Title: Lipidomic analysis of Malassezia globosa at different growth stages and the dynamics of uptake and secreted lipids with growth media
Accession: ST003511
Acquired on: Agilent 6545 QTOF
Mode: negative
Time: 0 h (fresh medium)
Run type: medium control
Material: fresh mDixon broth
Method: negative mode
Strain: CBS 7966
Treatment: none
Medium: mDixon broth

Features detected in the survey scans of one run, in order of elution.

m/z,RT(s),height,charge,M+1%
176.019,697,1.2e3,-,-
230.015,698,1.2e3,-,-
159.021,698,1.0e3,-,-
235.023,699,1.1e3,-,-
128.999,700,1.2e3,-,-
915.602,700,1.3e3,1,51
247.023,700,1.7e3,-,-
177.002,701,1.1e3,-,-
545.349,702,2.7e3,1,28
653.517,702,1.4e3,1,57
234.026,704,1.3e3,-,-
119.025,705,1.1e3,-,-
160.010,705,9.6e2,-,-
156.015,705,1.4e3,-,-
246.026,706,1.6e3,-,-
172.830,706,1.4e3,-,-
159.023,708,1.0e3,-,-
103.002,708,1.8e3,-,-
168.836,709,1.4e3,-,-
746.612,709,1.6e3,-,-
231.013,709,1.1e3,-,-
276.017,709,9.9e2,-,-
128.999,710,1.4e3,-,-
560.332,710,1.0e3,-,-
575.470,710,1.1e3,-,-
246.065,710,9.7e2,-,-
219.028,712,1.9e3,-,-
553.486,712,1.4e3,-,-
710.651,712,1.1e3,1,30
931.210,713,2.5e3,1,81
930.213,713,1.2e3,-,-
709.649,714,1.9e3,-,-
517.322,714,1.2e3,-,-
532.320,714,1.1e3,-,-
959.221,714,1.1e3,-,-
934.209,714,1.1e3,-,-
173.009,716,1.1e3,-,-
885.221,717,1.9e3,1,72
284.268,717,9.7e2,-,-
696.559,718,1.1e3,-,-
339.328,718,1.0e3,-,-
517.320,718,9.9e2,-,-
139.007,718,1.3e3,-,-
557.337,720,9.6e2,-,-
623.509,721,1.0e3,-,-
489.315,722,2.1e3,-,-
104.997,723,2.2e3,-,-
502.325,723,9.9e2,-,-
231.012,723,1.0e3,-,-
284.268,724,1.0e3,-,-
119.026,725,1.0e3,-,-
245.029,726,1.1e3,-,-
530.321,726,1.9e3,-,-
529.322,726,1.1e3,-,-
239.060,727,1.3e3,-,-
220.027,727,1.2e3,-,-
313.079,727,1.4e3,-,-
459.315,728,1.0e3,-,-
159.021,729,9.6e2,-,-
415.319,730,1.0e3,-,-
246.026,730,1.4e3,-,-
553.486,732,1.8e3,1,52
575.470,732,1.5e3,-,-
513.329,732,1.4e3,-,-
461.311,732,1.6e3,-,-
174.024,733,1.5e3,-,-
337.206,735,1.1e3,-,-
218.928,737,1.3e3,-,-
516.325,738,2.7e3,-,-
245.028,738,1.1e3,-,-
132.013,738,1.5e3,-,-
559.330,739,1.3e3,-,-
532.319,740,1.4e3,-,-
160.010,740,9.8e2,-,-
177.002,740,1.4e3,-,-
623.508,741,1.2e3,1,45
223.027,741,1.0e3,-,-
176.004,742,1.0e3,-,-
473.312,742,1.4e3,-,-
125.899,744,1.2e3,-,-
231.011,745,1.2e3,-,-
104.997,745,1.7e3,-,-
128.999,747,1.6e3,-,-
248.024,748,2.3e3,-,-
177.017,748,1.3e3,-,-
231.014,749,1.2e3,-,-
159.021,749,1.2e3,-,-
207.011,751,1.2e3,-,-
173.010,751,1.2e3,-,-
247.024,752,1.5e3,-,-
189.022,752,1.1e3,-,-
172.830,752,1.3e3,-,-
247.062,753,1.3e3,-,-
182.989,755,1.7e3,-,-
190.020,755,1.6e3,-,-
284.269,756,1.1e3,-,-
189.022,756,9.5e2,-,-
159.020,757,1.1e3,-,-
220.027,759,1.1e3,-,-
161.004,760,9.9e2,-,-
206.014,761,1.1e3,-,-
231.014,761,1.0e3,-,-
234.027,761,1.3e3,-,-
146.012,762,2.1e3,-,-
293.179,762,1.4e3,-,-
112.007,762,1.2e3,-,-
139.007,763,1.1e3,-,-
116.025,765,1.1e3,-,-
443.350,766,9.9e2,-,-
160.009,766,1.1e3,-,-
113.003,768,2.0e3,-,-
206.014,771,1.2e3,-,-
193.013,771,1.2e3,-,-
557.459,773,1.2e3,-,-
105.018,773,1.1e3,-,-
335.013,773,9.7e2,-,-
148.008,773,1.5e3,-,-
489.312,773,1.4e3,-,-
175.873,773,1.2e3,-,-
112.007,775,1.4e3,-,-
231.014,776,1.1e3,-,-
128.999,777,1.6e3,-,-
235.023,779,1.4e3,-,-
955.971,780,1.9e3,-,-
191.016,780,2.2e3,-,-
284.269,781,1.0e3,-,-
246.064,781,1.2e3,-,-
245.030,783,1.1e3,-,-
234.027,783,1.7e3,-,-
139.007,783,1.2e3,-,-
113.003,784,2.2e3,-,-
201.022,784,2.2e3,-,-
193.011,785,9.6e2,-,-
104.000,785,1.1e3,-,-
233.029,786,9.9e2,-,-
218.031,788,1.7e3,-,-
517.321,789,1.1e3,-,-
177.002,789,1.1e3,-,-
147.009,790,2.4e3,-,-
104.997,790,1.9e3,-,-
207.010,792,1.6e3,-,-
489.320,792,1.3e3,-,-
459.314,792,1.0e3,-,-
163.003,793,1.1e3,-,-
1006.229,794,1.9e3,-,-
218.928,795,1.4e3,-,-
1005.228,795,2.2e3,-,-
1007.228,795,1.4e3,1,78
128.002,795,1.2e3,-,-
474.406,795,9.6e2,-,-
1004.231,795,9.6e2,-,-
219.029,796,1.8e3,-,-
473.402,797,2.0e3,-,-
805.986,797,1.1e3,-,-
961.238,798,1.0e3,-,-
246.025,800,1.2e3,-,-
115.920,800,2.1e3,-,-
959.240,800,1.6e3,1,78
489.315,801,1.6e3,-,-
119.025,801,1.0e3,-,-
165.041,802,1.5e3,-,-
313.080,802,9.7e2,-,-
247.061,803,1.3e3,-,-
1095.247,803,9.7e2,-,-
265.148,803,9.8e2,-,-
182.988,803,1.1e3,-,-
112.006,804,1.5e3,-,-
113.003,805,2.0e3,-,-
247.024,805,1.4e3,-,-
149.004,805,1.2e3,-,-
1176.783,806,9.6e2,-,-
207.010,806,1.5e3,-,-
262.039,806,1.0e3,-,-
529.321,806,1.0e3,-,-
581.519,807,1.1e3,-,-
219.029,807,1.7e3,-,-
148.008,807,1.5e3,-,-
231.014,808,1.1e3,-,-
176.020,808,1.0e3,-,-
134.895,810,9.8e2,-,-
218.031,810,1.4e3,-,-
112.006,811,1.6e3,-,-
246.027,811,1.3e3,-,-
145.050,811,1.1e3,-,-
156.015,813,1.4e3,-,-
231.013,813,1.0e3,-,-
249.021,814,2.4e3,-,-
176.006,816,1.0e3,-,-
190.019,817,1.5e3,-,-
139.007,818,1.3e3,-,-
104.001,818,1.0e3,-,-
220.028,818,1.1e3,-,-
230.015,821,1.0e3,-,-
156.014,821,1.6e3,-,-
116.928,822,1.1e3,-,-
160.009,822,1.0e3,-,-
173.010,822,1.1e3,-,-
247.024,823,1.4e3,-,-
417.322,823,1.3e3,-,-
249.022,824,1.4e3,-,-
